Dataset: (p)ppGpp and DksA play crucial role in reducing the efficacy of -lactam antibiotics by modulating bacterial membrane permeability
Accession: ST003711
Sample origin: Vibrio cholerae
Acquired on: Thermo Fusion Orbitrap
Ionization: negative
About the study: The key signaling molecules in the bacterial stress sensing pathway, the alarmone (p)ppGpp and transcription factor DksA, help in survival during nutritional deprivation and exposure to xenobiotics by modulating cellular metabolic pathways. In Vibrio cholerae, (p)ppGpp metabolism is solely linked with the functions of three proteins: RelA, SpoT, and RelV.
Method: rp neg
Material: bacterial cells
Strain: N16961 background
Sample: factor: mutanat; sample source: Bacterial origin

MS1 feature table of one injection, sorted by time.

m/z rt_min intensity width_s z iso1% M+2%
205.9233 0.05 2.7e4 13 - - -
196.8849 0.05 2.3e4 15 - - -
105.9357 0.05 2.3e4 10 - - -
417.8547 0.05 1.7e4 20 - - -
334.8803 0.05 1.5e4 10 - - -
106.9435 0.05 1.2e4 8 - - -
186.8976 0.11 3.5e4 22 - - -
212.8847 0.14 2.0e4 22 - - -
540.8211 0.14 1.2e4 21 - - -
90.7728 0.14 6.4e3 23 - - -
542.8220 0.14 4.6e3 21 - - -
394.8909 0.17 3.0e4 23 - - -
384.8624 0.17 5.4e3 27 - - -
342.8775 0.17 4.7e3 14 - - -
366.8574 0.17 3.5e3 18 - - -
141.0192 0.17 3.3e3 12 - - -
216.8840 0.17 3.2e3 19 - - -
214.9261 0.17 3.0e3 11 - - -
223.9629 0.20 6.6e3 23 - - -
686.7519 0.20 4.6e3 9 - - -
244.9855 0.20 4.1e3 19 - - -
92.0097 0.20 3.0e3 12 - - -
90.9933 0.23 2.0e4 27 - - -
164.8360 0.26 1.7e4 27 - - -
608.8090 0.26 5.4e3 16 - - -
142.9750 0.26 4.6e3 23 - - -
327.9070 0.26 4.5e3 14 - - -
157.9311 0.26 3.8e3 21 - - -
530.7922 0.26 3.8e3 14 - - -
264.8820 0.26 3.7e3 16 - - -
141.0555 0.26 3.7e3 25 - - -
312.8597 0.26 3.7e3 11 - - -
271.9244 0.26 3.4e3 12 - - -
204.9369 0.26 3.1e3 14 - - -
168.8754 0.26 3.0e3 12 - - -
141.8680 0.29 1.7e4 25 - - -
90.9955 0.29 1.0e4 27 - - -
456.8614 0.29 5.4e3 27 - - -
193.0353 0.29 5.0e3 23 - - -
177.0404 0.29 4.2e3 12 - - -
176.9980 0.32 6.5e3 25 - - -
289.8904 0.32 5.8e3 21 - - -
223.8999 0.32 5.3e3 23 - - -
385.8335 0.32 4.2e3 14 - - -
360.8811 0.32 3.9e3 12 - - -
410.8649 0.32 3.6e3 16 - - -
237.8881 0.32 3.2e3 11 - - -
465.8240 0.32 2.7e3 12 - - -
137.0355 0.35 6.1e3 23 - - -
115.0147 0.35 5.9e3 27 - - -
168.9489 0.35 5.5e3 16 - - -
90.7736 0.35 4.8e3 23 - - -
127.0399 0.35 3.7e3 16 - - -
158.8466 0.35 3.5e3 16 - - -
88.0119 0.35 3.0e3 16 - - -
90.9927 0.38 1.6e4 23 - - -
474.8342 0.38 7.4e3 28 - - -
138.8600 0.38 7.2e3 19 - - -
161.8850 0.38 6.5e3 14 - - -
232.7638 0.38 6.4e3 11 - - -
98.9557 0.38 5.4e3 21 - - -
523.7745 0.38 5.2e3 9 - - -
194.9886 0.38 4.7e3 23 - - -
250.8876 0.38 3.6e3 12 - - -
136.8630 0.41 3.8e4 21 - - -
215.8684 0.41 2.5e4 9 - - -
209.9191 0.41 2.2e4 21 - - -
228.9048 0.41 1.3e4 12 - - -
210.9497 0.41 9.9e3 21 - - -
234.7614 0.41 6.0e3 12 - - -
230.7664 0.41 4.6e3 12 - - -
237.8977 0.41 3.8e3 12 - - -
190.8883 0.41 3.8e3 14 - - -
289.8857 0.41 3.8e3 12 - - -
165.9089 0.41 3.3e3 21 - - -
476.8297 0.41 3.2e3 14 - - -
126.8901 0.41 3.0e3 12 - - -
148.9187 0.43 3.4e4 21 - - -
115.9205 0.43 2.9e4 9 - - -
226.9093 0.43 2.9e4 16 - - -
245.8949 0.43 2.5e4 16 - - -
228.9603 0.43 2.5e4 25 - - -
216.8803 0.43 1.2e4 12 - - -
182.9193 0.43 1.1e4 14 - - -
136.8616 0.43 1.0e4 21 - - -
275.9188 0.43 8.8e3 14 - - -
165.9291 0.43 8.4e3 18 - - -
152.9253 0.43 6.6e3 21 - - -
101.9407 0.43 6.5e3 16 - - -
323.8727 0.43 6.1e3 12 - - -
375.8780 0.43 5.7e3 18 - - -
162.8933 0.43 5.5e3 14 - - -
325.9066 0.43 4.7e3 25 - - -
246.9266 0.43 3.2e3 11 - - -
260.9165 0.46 2.6e4 25 - - -
309.8565 0.46 2.0e4 12 - - -
255.8222 0.46 1.6e4 11 - - -
335.8912 0.46 1.4e4 12 - - -
261.8511 0.46 1.4e4 11 - - -
224.9214 0.46 1.3e4 12 - - -
416.8468 0.46 1.2e4 14 - - -
353.8961 0.46 1.0e4 12 - - -
163.9135 0.46 9.5e3 28 - - -
197.8078 0.46 8.4e3 11 - - -
311.8521 0.46 7.8e3 12 - - -
377.8440 0.46 7.4e3 9 - - -
195.8109 0.46 6.5e3 9 - - -
138.0195 0.46 6.2e3 28 - - -
340.8599 0.46 5.7e3 9 - - -
241.8826 0.46 5.2e3 11 - - -
292.9090 0.46 5.2e3 11 - - -
259.8163 0.46 5.1e3 11 - - -
300.9191 0.46 4.6e3 21 - - -
325.9013 0.46 4.2e3 7 - - -
388.8915 0.46 3.8e3 9 - - -
160.8926 0.46 3.4e3 12 - - -
252.9164 0.49 3.2e4 12 - - -
257.9138 0.49 2.5e4 14 - - -
205.8397 0.49 2.4e4 9 - - -
265.8511 0.49 2.4e4 11 - - -
348.8594 0.49 2.2e4 19 - - -
219.8455 0.49 2.2e4 12 - - -
221.8425 0.49 2.0e4 11 - - -
267.8481 0.49 1.7e4 11 - - -
163.9413 0.49 1.7e4 12 - - -
205.9359 0.49 1.5e4 12 - - -
257.8193 0.49 1.5e4 9 - - -
320.8644 0.49 1.2e4 16 - - -
257.8567 0.49 8.2e3 16 - - -
209.8338 0.49 7.4e3 9 - - -
213.8831 0.49 5.9e3 18 - - -
356.8308 0.49 5.8e3 7 - - -
232.8588 0.49 5.3e3 7 - - -
274.8590 0.49 5.2e3 9 - - -
193.9267 0.49 4.4e3 25 - - -
246.8644 0.49 4.3e3 11 - - -
595.6640 0.49 4.0e3 18 - - -
124.0402 0.49 3.9e3 7 - - -
488.8288 0.49 3.5e3 11 - - -
229.8743 0.52 3.2e4 11 - - -
233.9308 0.52 3.0e4 18 - - -
275.8798 0.52 2.2e4 11 - - -
365.8835 0.52 2.0e4 9 - - -
231.8714 0.52 1.6e4 7 - - -
125.8731 0.52 1.4e4 9 - - -
322.8869 0.52 1.4e4 5 - - -
170.8331 0.52 1.3e4 5 - - -
323.8994 0.52 1.2e4 12 - - -
134.8945 0.52 1.2e4 5 - - -
277.9040 0.52 1.1e4 5 - - -
242.8876 0.52 1.1e4 16 - - -
236.9266 0.52 9.9e3 11 - - -
324.8822 0.52 9.7e3 5 - - -
143.9353 0.52 9.2e3 14 - - -
163.8973 0.52 9.1e3 5 - - -
265.8774 0.52 7.4e3 11 - - -
246.8866 0.52 7.0e3 9 - - -
149.0243 0.52 4.8e3 14 - - -
303.9137 0.55 3.7e4 14 - - -
164.9474 0.55 7.2e3 28 - - -
119.9468 0.61 2.0e4 28 - - -
110.9851 0.70 3.7e4 7 - - -
304.9991 0.70 3.5e4 5 - - -
358.0081 0.70 3.1e4 5 - - -
98.9737 0.70 2.9e4 7 - - -
252.9051 0.70 2.4e4 11 - - -
157.8627 0.70 2.1e4 12 - - -
169.8335 0.70 1.7e4 7 - - -
136.8935 0.70 1.6e4 14 - - -
158.8466 0.70 1.5e4 16 - - -
166.8331 0.70 7.9e3 21 - - -
326.1095 0.73 3.3e4 5 - - -
243.0277 0.73 2.2e4 5 - - -
289.1155 0.73 1.8e4 5 - - -
203.0865 0.73 9.8e3 11 - - -
353.9977 0.73 6.4e3 14 - - -
162.8422 0.76 3.1e4 11 - - -
164.8394 0.76 2.7e4 7 - - -
196.8949 0.76 2.6e4 9 - - -
138.9801 0.76 1.7e4 7 - - -
316.7073 0.76 1.7e4 7 - - -
225.0618 0.76 1.5e4 7 - - -
207.0510 0.76 1.2e4 28 - - -
222.8424 0.76 9.6e3 9 - - -
166.8348 0.76 9.0e3 9 - - -
437.0416 0.79 3.6e4 7 - - -
161.0455 0.79 3.4e4 7 - - -
497.0448 0.79 2.1e4 9 - - -
272.0003 0.79 1.6e4 9 - - -
209.0668 0.79 1.4e4 7 - - -
168.9489 0.79 1.3e4 14 - - -
154.8984 0.79 1.1e4 9 - - -
188.8660 0.79 6.7e3 7 - - -
587.0302 0.79 6.6e3 34 - - -
445.0734 0.82 3.3e4 7 - - -
703.1877 0.82 3.1e4 9 - - -
283.0786 0.82 2.8e4 7 - - -
343.9951 0.82 1.9e4 11 - - -
863.2449 0.82 1.8e4 5 - - -
342.0598 0.82 1.8e4 5 - - -
